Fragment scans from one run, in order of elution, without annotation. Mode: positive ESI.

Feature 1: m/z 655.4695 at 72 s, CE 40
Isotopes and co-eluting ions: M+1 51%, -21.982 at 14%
Top, 50-100%:
606.9814 540.0965 463.2568 377.1726 374.3458 300.9512 184.1399 135.1247

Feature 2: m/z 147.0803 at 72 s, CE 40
Top, 50-100%:
128.7134 93.4559 93.0221 60.6690 56.8850

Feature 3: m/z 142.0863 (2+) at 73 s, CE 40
Top, 50-100%:
126.0914
High, 15-50%:
221.5274 221.5038 218.6569 218.6082 84.9598 62.3349
Mid, 4-15%:
71.4495 56.1614

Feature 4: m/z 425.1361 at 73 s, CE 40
Top, 50-100%:
425.1359 122.9248
High, 15-50%:
300.9628 225.0234 214.2528 124.9227
Mid, 4-15%:
336.7427 214.2249 198.0021 144.9106

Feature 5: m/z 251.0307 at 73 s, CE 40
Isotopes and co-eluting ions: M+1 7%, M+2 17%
Top, 50-100%:
251.0306
Mid, 4-15%:
209.0090 190.9985
Low, 0-4%:
234.0049 218.2662 218.2399 178.0983 118.9410

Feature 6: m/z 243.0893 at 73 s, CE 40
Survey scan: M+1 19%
Top, 50-100%:
243.0872
High, 15-50%:
225.0826 215.0995 201.0725 183.0617 110.0713 106.9505 70.0657
Mid, 4-15%:
173.0772 94.9369

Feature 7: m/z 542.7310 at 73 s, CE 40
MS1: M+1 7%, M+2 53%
Top, 50-100%:
206.8859 122.9246
High, 15-50%:
290.8472
Low, 0-4%:
214.0008

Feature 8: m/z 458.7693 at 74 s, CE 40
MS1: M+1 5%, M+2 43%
Top, 50-100%:
206.8858 122.9245
Mid, 4-15%:
290.8470

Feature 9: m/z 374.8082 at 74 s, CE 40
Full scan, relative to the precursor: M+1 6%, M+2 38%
Top, 50-100%:
206.8858 122.9245
Mid, 4-15%:
214.1312
Low, 0-4%:
290.8466 223.0249

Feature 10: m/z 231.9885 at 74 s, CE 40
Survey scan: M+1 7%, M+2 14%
Top, 50-100%:
231.9883
Low, 0-4%:
216.1479 70.0656

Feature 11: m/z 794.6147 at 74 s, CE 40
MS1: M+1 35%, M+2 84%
Top, 50-100%:
290.8476 206.8862 122.9247
High, 15-50%:
300.9455 219.2319 219.2110
Mid, 4-15%:
478.4455 458.7684 301.0006 113.0081

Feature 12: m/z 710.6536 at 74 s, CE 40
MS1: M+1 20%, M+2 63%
Top, 50-100%:
290.8466 122.9248
High, 15-50%:
300.9506 206.8864
Mid, 4-15%:
135.8799

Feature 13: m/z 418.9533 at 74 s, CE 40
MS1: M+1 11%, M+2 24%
Top, 50-100%:
251.0304
High, 15-50%:
250.8078
Low, 0-4%:
334.7690 252.0334 209.0092

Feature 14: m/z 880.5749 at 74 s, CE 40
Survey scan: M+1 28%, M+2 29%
Top, 50-100%:
300.9552 122.9244
High, 15-50%:
709.5798 651.0468 292.8437 290.8456 208.9727 206.8871 124.9222
Mid, 4-15%:
97.8829

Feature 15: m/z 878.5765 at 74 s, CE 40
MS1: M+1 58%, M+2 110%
Top, 50-100%:
290.8473 122.9247
High, 15-50%:
301.0583 300.9954 300.9444 206.8866 133.0222

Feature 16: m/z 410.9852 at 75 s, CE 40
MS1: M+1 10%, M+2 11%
Top, 50-100%:
410.9855
High, 15-50%:
318.9383 251.0308 230.9223
Mid, 4-15%:
275.0611 263.0613 253.0294 112.8958
Low, 0-4%:
250.8089 221.0512

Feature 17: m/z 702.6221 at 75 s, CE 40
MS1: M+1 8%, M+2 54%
Top, 50-100%:
300.9496 212.8521 208.9728
High, 15-50%:
339.7298 301.0115

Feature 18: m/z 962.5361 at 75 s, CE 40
Top, 50-100%:
300.9642 216.1221
High, 15-50%:
216.1450 216.1007 215.9633
Mid, 4-15%:
131.0596 93.1143 81.8784

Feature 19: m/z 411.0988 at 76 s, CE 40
Top, 50-100%:
411.0930 318.9384 275.0612 230.9223 112.8960
High, 15-50%:
263.0615 249.0457 239.0612 221.0510 114.8933

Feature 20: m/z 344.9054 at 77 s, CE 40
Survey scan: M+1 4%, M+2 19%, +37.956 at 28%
Top, 50-100%:
212.8517
Mid, 4-15%:
208.9728

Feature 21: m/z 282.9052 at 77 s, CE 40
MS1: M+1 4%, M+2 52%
Top, 50-100%:
208.9724
High, 15-50%:
112.8959
Mid, 4-15%:
247.9126
Low, 0-4%:
217.2139 191.9458 83.0860 69.0704 57.0705

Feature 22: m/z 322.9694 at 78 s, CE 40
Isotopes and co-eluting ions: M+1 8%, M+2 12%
Top, 50-100%:
322.9693
High, 15-50%:
230.9223
Mid, 4-15%:
269.1127 214.2278 211.1077 186.0761
Low, 0-4%:
305.1339 300.9743 178.9758 88.0396

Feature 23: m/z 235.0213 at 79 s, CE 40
Top, 50-100%:
118.0861

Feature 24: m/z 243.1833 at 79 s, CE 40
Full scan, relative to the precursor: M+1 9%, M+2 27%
Top, 50-100%:
104.1072
Mid, 4-15%:
142.0863 98.9846
Low, 0-4%:
216.0840

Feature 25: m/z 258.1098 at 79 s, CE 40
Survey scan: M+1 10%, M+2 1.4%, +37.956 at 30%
Top, 50-100%:
104.1071
High, 15-50%:
258.1099 124.9998 86.0968
Mid, 4-15%:
184.0733 60.0814
Low, 0-4%:
98.9843

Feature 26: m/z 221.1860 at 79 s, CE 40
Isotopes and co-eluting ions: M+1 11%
Top, 50-100%:
104.1072
Low, 0-4%:
214.1406

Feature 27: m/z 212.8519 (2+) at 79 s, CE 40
Top, 50-100%:
212.8521
Mid, 4-15%:
181.0497 154.0623
Low, 0-4%:
196.0496 188.9250 170.9140 139.0384 109.0650 94.9298 84.0811

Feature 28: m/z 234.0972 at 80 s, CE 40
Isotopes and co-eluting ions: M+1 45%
Top, 50-100%:
118.0862

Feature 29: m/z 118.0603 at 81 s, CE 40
Top, 50-100%:
59.0737 58.0659

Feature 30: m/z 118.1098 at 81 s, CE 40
Top, 50-100%:
59.0737 58.0658
Low, 0-4%:
60.0770

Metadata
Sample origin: Triticum aestivum
Instrument: Thermo Q Exactive HF-X Orbitrap
Material: grain
Strain: Zhoumai 22
Method: positive polarity, C18
Extract: 80% methanol
Sample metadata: cultivar: ZM22; sample source: wheat grains
Data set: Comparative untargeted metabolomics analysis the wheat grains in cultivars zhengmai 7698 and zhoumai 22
